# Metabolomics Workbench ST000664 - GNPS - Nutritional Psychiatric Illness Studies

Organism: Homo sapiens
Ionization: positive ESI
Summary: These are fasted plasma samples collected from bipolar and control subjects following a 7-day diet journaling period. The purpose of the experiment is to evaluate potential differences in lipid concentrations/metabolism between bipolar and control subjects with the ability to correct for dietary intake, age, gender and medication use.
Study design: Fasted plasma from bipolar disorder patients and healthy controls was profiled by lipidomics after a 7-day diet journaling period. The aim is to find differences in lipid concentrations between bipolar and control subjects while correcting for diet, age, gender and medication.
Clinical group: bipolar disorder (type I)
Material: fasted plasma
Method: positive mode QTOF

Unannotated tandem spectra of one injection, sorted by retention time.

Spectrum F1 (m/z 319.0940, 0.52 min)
strong (>30%): 319.094 138.938 136.939
medium (5-30%): 274.913 274.897 236.942 236.915 220.941 218.939 94.929
weak (<5%): 301.218 234.918 218.950 198.952 187.076 176.937 176.877 160.901 159.118

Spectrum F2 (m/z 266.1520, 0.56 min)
strong (>30%): 266.155
medium (5-30%): 249.079
weak (<5%): 249.181 249.090 146.058 121.026

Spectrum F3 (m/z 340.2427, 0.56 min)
strong (>30%): 323.249 305.204 305.130 305.117 287.110 281.173 269.098 259.111 95.082 85.030 58.067
medium (5-30%): 277.209 228.099 221.115 221.097 217.010 171.114 154.932 59.077
weak (<5%): 60.083

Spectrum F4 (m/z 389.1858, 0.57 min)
strong (>30%): 371.053 195.037
medium (5-30%): 353.246 329.192 329.141 263.015 116.968 107.078 106.072 105.072
weak (<5%): 148.072 134.976

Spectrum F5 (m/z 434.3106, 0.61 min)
strong (>30%): 434.311 417.217 119.086
medium (5-30%): 283.144 136.084 135.081 121.093 120.090 59.063
weak (<5%): 416.216 282.143 137.086 107.086

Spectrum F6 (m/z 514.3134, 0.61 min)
strong (>30%): 514.315
medium (5-30%): 415.210 119.087 100.113
weak (<5%): 281.137 135.082 83.087

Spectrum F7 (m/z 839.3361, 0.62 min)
strong (>30%): 453.166 425.135
medium (5-30%): 839.332

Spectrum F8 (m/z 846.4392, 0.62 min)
strong (>30%): 432.237 415.211
medium (5-30%): 846.438 281.139 119.087
weak (<5%): 135.082

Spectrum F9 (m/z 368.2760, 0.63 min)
strong (>30%): 368.278
medium (5-30%): 278.008 85.030
weak (<5%): 351.266 350.230 333.252 333.244 324.006 321.995 315.237 311.227 308.144 305.242 285.203 285.193 264.981 263.990 239.132 236.035 225.109 207.177 189.165 164.968 164.954 161.141 144.101 131.053 123.120 109.103 97.068 81.077 67.059 60.084 57.036 55.056

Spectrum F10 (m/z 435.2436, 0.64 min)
strong (>30%): 418.221
medium (5-30%): 435.249 284.151 229.004 136.084 135.080 121.093 120.089 119.086 59.064
weak (<5%): 417.209 377.259 283.139 282.149 183.041 137.088

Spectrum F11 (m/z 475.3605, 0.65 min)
strong (>30%): 475.362 376.260 59.064
medium (5-30%): 100.112 60.066
weak (<5%): 473.751 415.272 302.185 251.050 119.086

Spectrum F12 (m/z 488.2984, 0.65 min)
strong (>30%): 453.342 415.212 119.088 74.098
medium (5-30%): 471.400 435.361 415.192 295.223 281.154 135.079
weak (<5%): 59.061

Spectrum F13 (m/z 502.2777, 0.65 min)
strong (>30%): 502.279
medium (5-30%): 415.212 119.087 88.077
weak (<5%): 500.669 467.359 449.354 421.381 397.205 297.243 281.138 189.156 135.082

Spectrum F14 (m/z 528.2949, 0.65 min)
strong (>30%): 454.169 415.210 119.085
medium (5-30%): 493.391 493.354 475.383 468.133 457.344 453.179 281.133 135.081 114.091 114.063
weak (<5%): 393.342 89.063

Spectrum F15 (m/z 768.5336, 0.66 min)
strong (>30%): 454.171 453.166 393.285 376.258
medium (5-30%): 768.528 751.505

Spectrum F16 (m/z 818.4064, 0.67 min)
strong (>30%): 432.237 415.207
medium (5-30%): 818.409 404.207 387.178 119.086
weak (<5%): 453.166 281.142

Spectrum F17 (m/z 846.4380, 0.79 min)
strong (>30%): 432.238 415.211
medium (5-30%): 846.438 281.138 119.086

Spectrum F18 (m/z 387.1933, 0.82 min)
strong (>30%): 387.192 370.186 331.130 175.016
medium (5-30%): 314.124 313.118 275.068 231.078 83.051
weak (<5%): 257.055 227.046 105.070

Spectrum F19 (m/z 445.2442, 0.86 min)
strong (>30%): 445.243 59.062
medium (5-30%): 427.326
weak (<5%): 429.096 428.340 409.308 392.322 391.371 325.257 195.040 195.027 159.118

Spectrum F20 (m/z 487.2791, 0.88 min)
strong (>30%): 487.278
medium (5-30%): 59.062
weak (<5%): 485.748 469.330 452.394 446.230 445.225 445.033 434.361 434.329 427.268 427.218 427.113 427.007 426.954 425.325 416.369 404.998 388.327 333.273 324.921 293.209 232.985 189.159 175.111 73.081

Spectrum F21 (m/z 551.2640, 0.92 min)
strong (>30%): 551.261
medium (5-30%): 534.392 491.125 453.166 59.063
weak (<5%): 549.519 533.373 533.085 516.382 515.383 513.099 498.390 498.369 491.310 491.289 480.357 469.177 446.955 439.201 431.177 417.262 387.259 387.199 385.234 357.146 221.086 155.105 137.069

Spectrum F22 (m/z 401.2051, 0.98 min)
strong (>30%): 401.200 356.173 59.063
medium (5-30%): 384.242 383.290 345.129 312.181 123.114 109.102
weak (<5%): 296.966 296.953 239.134 208.024 178.001 83.085

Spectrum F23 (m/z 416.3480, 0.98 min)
strong (>30%): 416.352 399.193 343.129 120.089 119.086
medium (5-30%): 287.069 227.049 135.081
weak (<5%): 399.270 399.243 283.114 265.138 264.136 175.016 136.083

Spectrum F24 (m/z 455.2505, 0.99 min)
strong (>30%): 455.252 59.063
weak (<5%): 438.352 437.315 420.332 402.337 402.302 397.112 383.299 263.121 240.149 59.084

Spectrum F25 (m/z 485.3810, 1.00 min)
strong (>30%): 468.376 450.368 432.354 414.343 404.362
medium (5-30%): 467.384 467.364 449.357 431.357 431.330 403.355 390.344 365.142 332.271 319.259 299.254 292.235 59.063
weak (<5%): 467.330 398.210 396.345 306.255 302.257 297.255 283.227 281.239 279.236 133.101

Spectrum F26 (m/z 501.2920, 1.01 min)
strong (>30%): 484.368 465.392 448.341 360.260 250.192 133.100 59.063
medium (5-30%): 483.358 457.293 440.963 381.147 319.092 261.114 260.953 231.173 217.183 204.132 159.114 153.057 138.133 95.091

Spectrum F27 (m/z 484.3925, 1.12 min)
strong (>30%): 484.386 467.371 449.360 431.349 413.340 403.357
medium (5-30%): 421.362 397.202 395.327 389.341 333.277 327.197 279.227 277.211 263.127 133.084
weak (<5%): 405.372 387.318 385.347 319.257 317.246 299.232 291.231 265.215 263.232 119.085 88.076

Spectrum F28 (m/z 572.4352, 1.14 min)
strong (>30%): 572.433 555.414
medium (5-30%): 537.414 519.397 501.383 415.254 133.085
weak (<5%): 531.324 519.427 512.266 509.317 491.406 437.326 431.222 399.864 397.193 373.226 371.237 365.302 361.295 295.232 239.161 177.109 171.104 89.061

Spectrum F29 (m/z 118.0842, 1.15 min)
strong (>30%): 118.088 58.067
medium (5-30%): 59.076
weak (<5%): 59.051

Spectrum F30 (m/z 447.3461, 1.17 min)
strong (>30%): 447.352 429.339 411.327 401.339 253.088 195.034
medium (5-30%): 411.314 343.014 289.139 253.108 59.071 59.062
weak (<5%): 333.283 59.081
